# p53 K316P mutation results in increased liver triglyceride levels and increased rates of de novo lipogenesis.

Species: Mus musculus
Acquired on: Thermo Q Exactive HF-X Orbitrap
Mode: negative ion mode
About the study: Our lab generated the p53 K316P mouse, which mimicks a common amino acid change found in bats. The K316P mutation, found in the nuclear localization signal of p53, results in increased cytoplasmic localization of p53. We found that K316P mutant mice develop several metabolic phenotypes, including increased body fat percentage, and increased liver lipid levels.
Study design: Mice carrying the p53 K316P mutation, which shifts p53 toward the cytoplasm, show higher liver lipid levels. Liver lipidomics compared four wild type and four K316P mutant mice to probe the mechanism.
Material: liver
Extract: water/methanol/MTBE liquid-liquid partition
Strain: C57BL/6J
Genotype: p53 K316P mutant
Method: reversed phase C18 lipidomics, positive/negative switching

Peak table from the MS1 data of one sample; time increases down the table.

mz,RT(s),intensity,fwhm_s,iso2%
299.0686,813,4.5e5,267,-
266.9867,813,3.6e5,19,-
1616.8813,813,3.5e5,11,-
381.2323,813,2.8e5,24,-
218.7312,814,7.6e5,20,-
1473.0797,814,5.1e5,11,-
540.0895,814,4.6e5,292,-
397.2267,814,4.3e5,26,-
811.5336,814,4.1e5,26,-
854.5930,814,4.0e5,18,-
312.9194,814,3.7e5,14,-
1548.9013,815,9.5e5,12,82
1609.9403,815,4.4e5,11,-
1545.9050,815,3.9e5,7,-
452.0366,815,2.1e5,27,-
337.2058,817,3.8e5,23,-
1516.9580,817,3.7e5,5,-
1514.9451,818,8.9e5,15,-
1529.9161,818,8.3e5,22,82
1607.9377,818,8.3e5,13,-
1555.9251,818,7.7e5,22,66
673.4827,818,3.5e5,11,-
1443.9365,818,3.3e5,7,-
1521.9762,818,3.3e5,7,-
679.9828,820,6.3e5,47,-
1527.0089,820,5.4e5,5,-
1537.9335,820,3.8e5,8,-
762.5092,820,3.7e5,27,-
1175.8544,820,3.4e5,5,-
742.5407,820,3.2e5,28,-
326.1879,820,3.0e5,11,-
1581.9303,820,3.0e5,5,-
298.9933,820,1.8e5,9,-
1411.9646,821,5.4e5,8,52
750.5039,821,3.8e5,12,-
830.5938,821,3.7e5,27,-
834.5294,821,3.4e5,24,-
473.0047,821,2.3e5,28,-
373.0104,821,1.6e5,9,-
1163.8541,822,4.7e5,13,-
802.5628,822,4.3e5,45,-
1459.9623,822,3.6e5,7,-
1167.7273,822,2.6e5,11,-
255.8222,822,1.7e5,8,-
770.5719,822,1.7e5,8,-
442.9944,822,1.5e5,8,-
430.9944,822,1.5e5,7,-
356.9976,822,1.5e5,5,-
403.0007,822,1.5e5,9,-
519.0274,822,1.4e5,9,-
296.9962,822,1.3e5,7,-
711.9819,824,7.0e5,22,-
899.7173,824,5.1e5,5,-
738.6991,824,3.2e5,7,-
736.4881,824,3.0e5,8,-
782.7267,824,2.7e5,5,-
1162.8524,824,2.2e5,8,-
1151.3503,824,1.9e5,7,-
216.9892,824,1.9e5,19,-
551.0336,824,1.2e5,5,-
723.4790,825,8.9e5,12,-
731.4954,825,3.1e5,5,-
855.5978,825,1.9e5,11,-
286.9933,825,1.5e5,7,-
487.0200,825,1.3e5,5,-
1168.7300,826,1.8e5,11,-
501.0357,826,1.5e5,9,-
219.8451,828,2.1e5,4,-
401.0041,828,1.7e5,105,-
1169.7431,829,7.5e5,7,63
699.4788,829,6.9e5,8,-
231.9315,829,6.6e5,11,-
947.7353,829,5.6e5,5,-
1151.8536,829,3.3e5,9,-
974.7547,829,3.0e5,5,-
281.2488,829,2.7e5,11,-
405.0163,829,1.7e5,22,-
282.9815,829,1.4e5,58,-
451.0389,829,1.4e5,32,-
331.0000,829,1.3e5,11,-
299.9192,829,1.1e5,18,-
1176.8639,830,9.4e5,7,-
1189.8698,830,7.8e5,7,-
1164.3577,830,4.0e5,13,-
218.7277,830,3.0e5,20,-
845.0732,830,2.1e5,20,-
445.0105,830,1.7e5,23,-
475.0006,830,1.5e5,9,-
463.0204,830,1.4e5,70,-
463.0018,830,1.4e5,35,-
370.9945,830,1.4e5,57,-
410.9887,830,1.4e5,23,-
1373.9492,832,5.1e5,9,-
1550.9135,832,4.1e5,10,-
391.0013,832,2.4e5,32,-
763.5135,832,2.2e5,23,-
525.0178,832,2.0e5,24,-
416.9986,832,1.9e5,15,-
248.9957,832,1.6e5,46,-
380.9971,832,1.6e5,62,-
240.9895,832,1.4e5,59,-
496.1005,832,1.3e5,19,-
445.0293,832,1.3e5,11,-
376.9853,832,1.1e5,61,-
1515.9551,833,9.5e5,8,47
1567.9819,833,6.6e5,7,-
1526.0074,833,4.5e5,11,-
218.7339,833,4.2e5,7,-
1463.9355,833,4.2e5,5,-
849.6988,833,3.7e5,5,-
1152.3571,833,3.4e5,8,-
377.0861,833,2.2e5,24,-
505.0111,833,2.1e5,37,-
751.5110,833,2.1e5,18,-
843.0661,833,1.9e5,24,-
827.5649,833,1.8e5,24,-
875.7154,833,1.8e5,8,-
878.5933,833,1.7e5,16,-
223.0282,833,1.5e5,39,-
768.5512,833,1.5e5,46,-
498.0422,833,1.5e5,20,-
852.5754,833,1.4e5,11,-
367.0008,833,1.3e5,43,-
485.0045,833,1.1e5,89,-
1531.9322,834,3.8e5,5,-
1557.9404,834,3.8e5,5,-
1609.9531,834,2.8e5,7,-
850.5635,834,2.3e5,26,-
828.5762,834,1.7e5,33,-
770.5721,834,1.5e5,11,-
457.0106,834,1.2e5,69,-
750.7352,836,4.4e5,4,-
885.9013,836,2.3e5,8,-
831.5979,836,2.2e5,37,-
415.0014,836,1.5e5,62,-
320.9974,836,1.5e5,63,-
449.0042,836,1.3e5,53,-
255.8223,836,1.2e5,18,-
487.0015,836,1.1e5,27,-
752.0119,837,3.1e5,11,-
804.5756,837,2.2e5,27,-
1119.9043,837,1.7e5,8,-
302.2237,837,1.7e5,11,-
744.5548,837,1.5e5,19,-
791.5451,837,1.4e5,25,-
392.9976,837,1.3e5,14,-
219.8452,837,1.1e5,16,-
387.1219,837,1.0e5,9,-
605.5899,837,9.3e4,7,-
378.9810,837,8.1e4,25,-
1466.0167,838,5.2e5,7,43
862.6335,838,3.2e5,19,-
1413.9823,838,2.5e5,8,-
307.0000,838,1.8e5,27,-
475.0202,838,1.2e5,8,-
481.0107,838,1.2e5,90,-
272.9964,838,8.7e4,9,-
274.9948,838,7.2e4,8,-
1439.9998,840,4.5e5,9,-
1093.8904,840,3.1e5,8,-
1566.9649,840,1.6e5,45,-
451.0015,840,1.6e5,22,-
417.0168,840,1.5e5,27,-
794.5725,840,1.4e5,9,-
923.7348,841,2.5e5,8,-
373.0106,841,1.6e5,78,-
298.9934,841,1.6e5,128,-
743.5443,841,1.2e5,9,-
447.0262,841,1.1e5,14,-
360.9909,841,9.8e4,12,-
975.7666,842,2.3e5,15,-
374.9884,842,1.3e5,7,-
296.9970,842,1.3e5,45,-
529.0110,842,1.3e5,25,-
381.0164,842,1.0e5,12,-
268.9854,842,1.0e5,37,-
325.0096,842,9.1e4,7,-
315.0073,842,8.4e4,12,-
341.1092,844,8.0e5,71,-
1002.8513,844,6.4e5,7,25
723.9821,844,5.5e5,16,-
1217.8339,844,1.2e5,9,-
353.0040,844,1.1e5,62,-
427.0198,844,9.9e4,12,-
312.9915,844,8.3e4,10,-
459.0077,844,8.3e4,11,-
925.7518,845,9.2e5,6,32
899.7358,845,8.3e5,7,46
387.1163,845,1.8e5,54,-
1166.3741,845,1.8e5,10,-
297.2437,845,1.4e5,31,-
711.4789,845,1.3e5,14,-
345.0161,845,1.1e5,8,-
441.0338,845,9.4e4,14,-
495.0272,845,8.3e4,11,-
463.0399,845,8.1e4,10,-
366.9817,845,8.0e4,10,-
228.9466,845,6.5e4,15,-
740.0130,847,5.4e5,10,-
727.5069,847,5.0e5,11,-
